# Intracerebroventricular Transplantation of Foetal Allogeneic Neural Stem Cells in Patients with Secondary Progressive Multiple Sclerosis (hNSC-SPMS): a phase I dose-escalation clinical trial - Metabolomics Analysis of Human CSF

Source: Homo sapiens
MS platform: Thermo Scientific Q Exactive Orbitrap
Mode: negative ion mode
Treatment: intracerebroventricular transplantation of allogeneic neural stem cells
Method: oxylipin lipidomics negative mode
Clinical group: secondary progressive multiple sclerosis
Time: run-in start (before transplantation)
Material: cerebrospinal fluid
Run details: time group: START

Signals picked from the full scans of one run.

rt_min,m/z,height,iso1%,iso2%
2.94,431.1234,2.7e4,-,-
2.95,229.0616,1.9e5,12,-
2.95,221.0816,1.8e5,14,-
2.95,375.0266,6.7e4,-,-
2.95,364.9980,4.6e4,-,-
2.95,289.0696,3.7e4,-,-
2.95,419.0520,3.0e4,-,-
2.95,127.0383,2.5e4,-,-
2.95,228.0536,5.5e4,-,-
2.99,173.1175,9.1e4,-,-
3.00,273.1709,6.3e4,-,-
3.00,304.0398,4.2e4,-,-
3.01,624.3393,3.2e4,-,-
3.02,377.0039,2.4e4,-,-
3.02,304.9645,2.4e4,-,-
3.02,165.0912,2.3e4,-,-
3.03,302.0050,8.8e4,-,-
3.03,303.0026,6.8e4,-,-
3.03,347.0113,6.0e4,-,-
3.03,282.9951,5.8e4,-,-
3.03,613.3596,5.1e4,30,-
3.03,281.1370,4.2e4,-,-
3.03,336.9827,2.2e4,-,-
3.05,118.9255,5.2e4,-,-
3.05,267.1141,3.5e4,-,-
3.05,211.1334,2.6e4,-,-
3.06,299.1865,3.0e4,-,-
3.07,317.1970,5.3e4,-,-
3.07,156.9801,3.9e4,-,-
3.08,223.3752,2.3e4,-,-
3.08,375.0246,2.3e5,27,18
3.08,357.0141,1.1e5,23,15
3.08,222.6793,2.1e4,-,-
3.09,287.0449,2.2e4,-,-
3.10,229.1442,1.1e5,-,-
3.10,315.0581,2.3e5,-,-
3.10,351.0346,1.0e5,20,36
3.10,291.0160,9.2e4,-,-
3.10,403.9459,8.0e4,27,46
3.10,413.9748,5.4e4,-,-
3.10,300.0432,4.9e4,-,-
3.10,439.1529,4.1e4,26,32
3.10,385.0215,3.7e4,-,-
3.10,317.0544,3.7e4,-,-
3.10,359.0221,3.1e4,-,-
3.10,365.0345,3.0e4,-,-
3.10,127.0388,2.4e4,-,-
3.10,370.9777,2.0e4,-,-
3.11,316.0570,3.9e4,-,-
3.12,239.0921,4.6e4,-,-
3.12,240.0639,4.3e4,-,-
3.13,249.1131,4.9e4,-,-
3.13,158.8922,4.4e4,-,-
3.14,624.3394,2.4e4,-,-
3.15,464.3017,2.8e4,-,-
3.16,221.1180,1.2e5,-,-
3.16,289.1059,4.1e4,-,-
3.16,256.1918,2.1e4,-,-
3.19,116.9198,4.7e4,-,-
3.20,223.1336,2.8e5,13,-
3.21,161.8931,4.0e4,-,-
3.21,315.1814,8.9e4,23,-
3.22,215.1648,5.2e4,-,-
3.23,115.9194,3.3e5,-,-
3.23,209.1542,1.6e5,16,-
3.23,253.1445,9.2e4,-,-
3.23,321.1321,3.2e4,-,-
3.23,127.0388,2.7e4,-,-
3.27,193.0863,9.9e4,-,-
3.27,427.0325,3.2e4,-,-
3.27,403.9457,1.3e5,26,40
3.27,413.9748,8.5e4,21,-
3.27,255.0544,6.2e4,-,-
3.27,359.0213,5.3e4,-,-
3.27,684.0355,4.8e4,69,-
3.28,300.0429,2.9e5,14,-
3.28,316.0569,2.0e5,-,-
3.28,686.0125,1.2e5,51,31
3.28,434.9910,1.2e5,37,28
3.28,301.0403,9.9e4,-,-
3.28,371.9752,9.8e4,-,-
3.28,321.0300,9.7e4,-,-
3.28,370.9774,9.3e4,-,-
3.28,292.0152,8.7e4,-,-
3.28,245.9964,7.8e4,-,-
3.28,420.9581,7.3e4,44,-
3.28,300.0256,6.5e4,-,-
3.28,118.9256,6.1e4,-,-
3.28,301.0234,5.4e4,-,-
3.28,293.0127,4.7e4,-,-
3.28,246.9941,4.7e4,-,-
3.28,377.0038,4.6e4,-,-
3.28,282.9949,4.4e4,-,-
3.28,297.5820,4.2e4,-,-
3.28,399.0097,4.1e4,-,-
3.28,405.0891,3.9e4,-,-
3.28,409.9316,3.9e4,-,-
3.28,559.9967,3.7e4,-,-
3.28,166.0864,3.7e4,-,-
3.28,145.9297,3.6e4,-,-
3.28,368.9773,3.2e4,-,-
3.28,280.9884,3.0e4,-,-
3.28,463.9569,2.9e4,-,-
3.28,271.1915,2.9e4,-,-
3.28,261.0985,2.8e4,-,-
3.28,405.0271,2.8e4,-,-
3.28,383.0326,2.7e4,-,-
3.28,355.0288,2.7e4,-,-
3.28,372.0659,2.6e4,-,-
3.28,302.0047,2.4e4,-,-
3.28,330.2367,2.4e4,-,-
3.28,270.2156,2.3e4,-,-
3.28,345.0316,2.2e4,-,-
3.28,438.9657,2.2e4,-,-
3.28,385.0238,2.8e5,21,17
3.28,320.0327,2.3e5,11,-
3.28,287.0445,1.9e5,-,-
3.28,357.0154,1.5e5,-,-
3.28,301.0055,1.3e5,-,-
3.28,272.9924,1.3e5,-,-
3.28,454.9813,1.2e5,32,-
3.28,418.9620,1.1e5,-,-
3.28,527.0205,1.1e5,43,-
3.28,419.9602,1.1e5,-,-
3.28,208.9751,1.1e5,-,-
3.28,421.0842,9.9e4,23,-
3.28,154.9462,9.8e4,-,-
3.28,227.9858,9.6e4,-,-
3.28,228.9833,7.3e4,-,-
3.28,364.9312,7.1e4,-,-
3.28,461.9596,6.6e4,-,-
3.28,561.9754,6.2e4,-,-
3.28,436.9702,6.1e4,-,-
3.28,400.9891,6.1e4,-,-
3.28,397.0031,5.8e4,-,-
3.28,507.0304,5.2e4,-,-
3.28,431.0307,4.9e4,-,-
3.28,358.0141,4.9e4,-,-
3.28,453.0122,4.7e4,-,-
3.28,407.0062,4.7e4,-,-
3.28,385.0116,4.5e4,-,-
3.28,215.0044,4.2e4,-,-
3.28,416.9620,3.9e4,-,-
3.28,487.9479,3.8e4,-,-
3.28,446.9944,3.7e4,-,-
3.28,210.9546,3.6e4,-,-
3.28,317.6269,3.5e4,-,-
3.28,405.0525,3.5e4,-,-
3.28,486.9495,3.4e4,-,-
3.28,359.0844,3.2e4,-,-
3.28,410.9296,3.0e4,-,-
3.28,393.0531,2.9e4,-,-
3.28,296.5179,2.8e4,-,-
3.28,468.9763,2.8e4,-,-
3.28,228.9659,2.8e4,-,-
3.28,408.9332,2.7e4,-,-
3.28,359.0028,2.6e4,-,-
3.28,415.0143,2.6e4,-,-
3.28,435.0998,2.5e4,-,-
3.28,259.1188,2.4e4,-,-
3.28,104.9525,2.2e4,-,-
3.28,128.9583,2.1e4,-,-
3.28,160.9727,2.1e4,-,-
3.29,375.0244,1.5e5,31,17
3.29,227.1649,1.0e5,-,-
3.29,289.0413,2.3e4,-,-
3.30,241.2170,2.0e4,-,-
3.30,521.0828,3.6e4,-,-
3.30,283.1917,2.5e4,-,-
3.33,118.9255,5.5e4,-,-
3.33,177.0912,3.2e4,-,-
3.33,136.8934,2.4e4,-,-
3.35,202.9390,2.2e4,-,-
3.36,329.2335,1.5e5,-,-
3.36,397.2206,2.4e4,-,-
3.38,375.0241,1.4e5,-,-
3.38,582.1413,1.4e5,-,-
3.38,371.0660,1.0e5,-,-
3.38,164.9263,1.1e5,-,-
3.39,242.0383,2.9e5,-,-
3.39,150.0076,2.7e5,-,-
3.39,357.0139,1.5e5,-,-
3.39,158.9775,1.4e5,-,-
3.39,199.1333,1.2e5,-,-
3.40,243.0354,2.9e5,-,-
3.40,206.9960,2.9e5,-,-
3.40,307.0347,2.7e5,-,-
3.40,185.1175,1.9e5,-,-
3.40,307.0469,1.7e5,-,-
3.40,225.7567,1.7e5,-,-
3.40,145.0494,1.4e5,-,-
3.40,381.9662,1.3e5,-,-
3.40,134.0347,1.1e5,-,-
3.40,146.9223,1.0e5,-,-
3.40,156.8939,7.9e4,-,-
3.40,351.0343,2.5e5,-,-
3.40,729.1786,1.5e5,-,-
3.40,583.1387,1.4e5,-,-
3.40,203.0595,1.3e5,-,-
3.40,309.0315,1.0e5,-,-
3.40,571.1110,8.4e4,-,-
3.41,224.6715,2.7e5,-,-
3.41,463.2342,2.6e5,-,-
3.41,221.0484,2.1e5,-,-
3.41,384.9501,1.8e5,-,-
3.41,373.9531,1.6e5,-,-
3.41,285.0823,1.5e5,-,-
3.41,505.9804,1.4e5,-,-
3.41,218.9820,2.2e5,-,-
3.41,277.0336,1.7e5,-,-
3.41,240.6650,1.5e5,-,-
3.41,192.9803,1.4e5,-,-
3.42,355.0284,2.6e5,-,-
3.42,582.1409,1.8e5,-,-
3.42,600.0256,8.7e4,-,-
3.43,779.3648,1.0e5,-,-
3.43,330.0299,7.7e4,-,-
3.43,201.0376,6.8e4,-,-
3.43,340.9839,5.6e4,-,-
3.43,157.0859,8.1e4,-,-
3.43,328.9558,6.8e4,-,-
3.43,139.0500,2.9e4,-,-
3.44,239.1607,8.5e4,-,-
3.44,159.0652,6.9e4,-,-
3.44,464.2374,6.4e4,-,-
3.44,339.9844,5.7e4,-,-
3.44,185.0808,4.4e4,-,-
3.44,148.9175,4.1e4,-,-
3.44,655.1597,3.1e5,54,42
3.44,101.9323,4.7e4,-,-
3.44,215.0091,4.4e4,-,-
3.44,102.9316,3.7e4,-,-
3.44,127.0388,3.7e4,-,-
3.45,510.1191,1.6e5,28,-
3.45,302.9849,7.3e4,-,-
3.45,242.9427,7.1e4,-,-
3.45,112.0390,5.9e4,-,-
3.45,382.0026,5.5e4,-,-
3.45,132.8666,4.1e4,-,-
3.45,595.1212,3.5e4,-,-
3.45,499.0898,1.1e5,-,-
3.45,730.1790,8.3e4,-,-
3.45,355.9868,5.1e4,-,-
3.45,265.1426,4.4e4,-,-
3.45,156.9981,4.3e4,-,-
3.45,385.9786,3.5e4,-,-
3.45,231.9315,3.5e4,-,-
3.46,243.1602,1.9e5,-,-
3.46,134.8934,6.3e4,-,-
3.46,143.0451,4.9e4,-,-
3.46,134.0348,4.7e4,-,-
3.46,123.9007,3.6e4,-,-
3.46,181.0975,3.5e4,-,-
3.46,101.0230,2.2e4,-,-
3.46,123.0551,7.8e4,-,-
3.46,318.0369,4.5e4,-,-
3.46,216.1235,3.4e4,-,-
3.46,164.9561,2.9e4,-,-
3.46,113.0231,2.4e4,-,-
3.47,118.9255,7.8e4,-,-
3.47,149.0709,6.1e4,-,-
3.47,267.1143,5.7e4,-,-
3.47,178.9480,2.9e4,-,-
3.47,291.1014,2.8e4,-,-
3.47,212.1286,2.2e4,-,-
3.48,165.0659,2.8e4,-,-
3.48,285.1263,1.5e5,-,-
3.48,346.0541,8.8e4,-,-
3.48,494.1095,7.0e4,-,-
3.48,743.1398,5.0e4,-,-
3.48,551.1476,4.6e4,-,-
3.48,125.0708,4.0e4,-,-
3.48,130.9824,3.3e4,-,-
3.48,129.0181,2.7e4,-,-
3.48,202.1077,2.3e4,-,-
3.48,147.0289,2.1e4,-,-
3.49,159.8928,8.2e4,-,-
3.49,216.8534,3.8e4,-,-
3.49,146.9375,3.8e4,-,-
3.49,238.9568,3.3e4,-,-
3.49,359.0835,2.2e4,-,-
3.49,183.1380,2.2e4,-,-
3.49,114.0183,2.2e4,-,-
3.49,182.1177,2.2e4,-,-
3.49,162.8924,1.1e5,-,-
3.49,152.9775,3.9e4,-,-
3.49,269.0341,2.4e4,-,-
3.49,142.0498,2.0e4,-,-
3.50,149.9358,7.6e4,-,-
3.50,137.0708,6.3e4,-,-
3.50,138.0549,4.1e4,-,-
3.50,180.9227,2.5e4,-,-
3.50,214.1528,2.2e4,-,-
3.50,229.0682,2.1e4,-,-
3.50,158.0812,2.1e4,-,-
3.50,180.9724,7.7e4,-,-
3.50,168.1020,3.8e4,-,-
3.50,117.0179,3.7e4,-,-
3.50,163.0867,3.0e4,-,-
3.51,373.0451,2.7e5,29,15
3.51,187.1332,1.2e5,17,-
3.51,270.2074,8.3e4,-,-
3.51,158.8920,5.2e4,-,-
3.51,255.1217,3.3e4,-,-
3.51,187.9409,2.4e4,-,-
3.51,243.1238,2.1e4,-,-
3.51,224.6721,2.1e4,-,-
3.51,585.1357,2.0e4,-,-
3.51,124.0503,3.9e4,-,-
3.51,198.9409,2.3e4,-,-
3.51,128.0705,2.3e4,-,-
3.52,249.9780,1.3e5,-,-
3.52,178.9769,6.3e4,-,-
3.52,224.3772,3.5e4,-,-
3.52,445.2962,2.7e4,-,-
3.52,245.9466,2.6e4,-,-
3.52,173.0296,2.6e4,-,-
3.52,111.0550,2.2e4,-,-
3.52,118.9315,2.2e4,-,-
3.53,443.2807,3.6e4,-,-
3.53,235.9437,3.4e4,-,-
3.53,110.0234,2.1e4,-,-
3.53,147.9201,6.4e4,-,-
3.53,227.1283,4.3e4,-,-
3.53,573.1089,3.6e4,-,-
3.53,154.0499,2.3e4,-,-
3.54,145.9297,2.5e4,-,-
3.54,498.0932,7.0e4,-,-
3.54,255.1603,5.3e4,-,-
3.54,167.0816,3.3e4,-,-
3.54,453.2052,2.0e4,-,-
3.55,267.1143,5.5e4,-,-
3.55,199.9404,4.0e4,-,-
3.55,130.0497,2.2e4,-,-
3.55,174.8863,2.2e4,-,-
3.55,102.9320,2.1e4,-,-
3.55,134.0460,3.3e4,-,-
3.55,358.0140,2.2e4,-,-
3.56,289.9368,1.2e5,-,-
3.56,192.9279,5.7e4,-,-
3.56,191.9462,3.0e4,-,-
3.56,647.1289,2.2e4,-,-
3.57,191.1072,4.9e4,-,-
3.57,431.2646,3.1e4,-,-
3.57,459.2027,6.2e4,-,-
3.57,222.0851,3.5e4,-,-
3.58,303.9886,9.1e4,-,-
3.58,211.1332,5.3e4,-,-
3.58,193.9258,5.0e4,-,-
3.58,292.9951,3.7e4,-,-
3.58,235.9257,3.5e4,-,-
3.58,309.1705,3.4e4,-,-
3.58,208.9757,2.8e4,-,-
3.58,236.9118,2.6e4,-,-
3.58,107.0237,2.2e4,-,-
3.58,204.9399,2.9e4,-,-
3.58,179.0704,2.6e4,-,-
3.58,103.9188,2.6e4,-,-
3.58,405.0897,2.5e4,-,-
3.59,515.1214,1.3e5,24,-
3.59,267.1603,2.1e4,-,-
3.60,351.0344,1.7e5,26,54
3.60,209.1541,2.8e4,-,-
3.60,315.0580,1.2e5,-,-
3.60,361.0635,4.2e4,-,-
3.60,157.0496,3.2e4,-,-
3.60,243.0177,3.1e4,-,-
3.60,505.0929,2.7e4,-,-
3.60,316.0571,2.4e4,-,-
3.60,433.2591,2.2e4,-,-
3.61,645.1305,3.1e4,-,-
3.61,145.0607,2.8e4,-,-
3.61,601.3231,7.8e4,-,-
3.61,169.0973,3.7e4,-,-
3.61,135.0551,2.2e4,-,-
3.62,221.0817,2.6e5,-,-
3.62,325.2495,6.0e4,-,-
3.62,650.1400,4.2e4,45,-
3.62,615.1701,3.8e4,45,-
3.62,289.0692,3.5e4,-,-
3.63,682.1498,4.9e4,43,-
3.63,632.1727,3.9e4,-,-
3.63,674.2194,2.2e4,-,-
3.63,570.1706,2.2e4,-,-
3.63,160.8917,8.6e4,-,-
3.63,419.0509,5.0e4,-,-
3.63,567.3176,5.0e4,-,-
3.63,513.2834,4.5e4,50,-
3.63,427.0323,3.8e4,-,-
3.63,125.0344,3.3e4,-,-
3.63,127.0387,3.3e4,-,-
3.63,437.2908,2.3e4,-,-
3.63,429.0289,2.3e4,-,-
3.63,481.2725,2.2e4,-,-
3.63,112.9979,2.1e4,-,-
3.65,167.0192,1.8e5,-,-
3.65,286.0642,6.9e4,-,-
3.66,287.0619,6.1e4,-,-
3.66,150.0118,4.9e4,-,-
3.66,150.9877,4.4e4,-,-
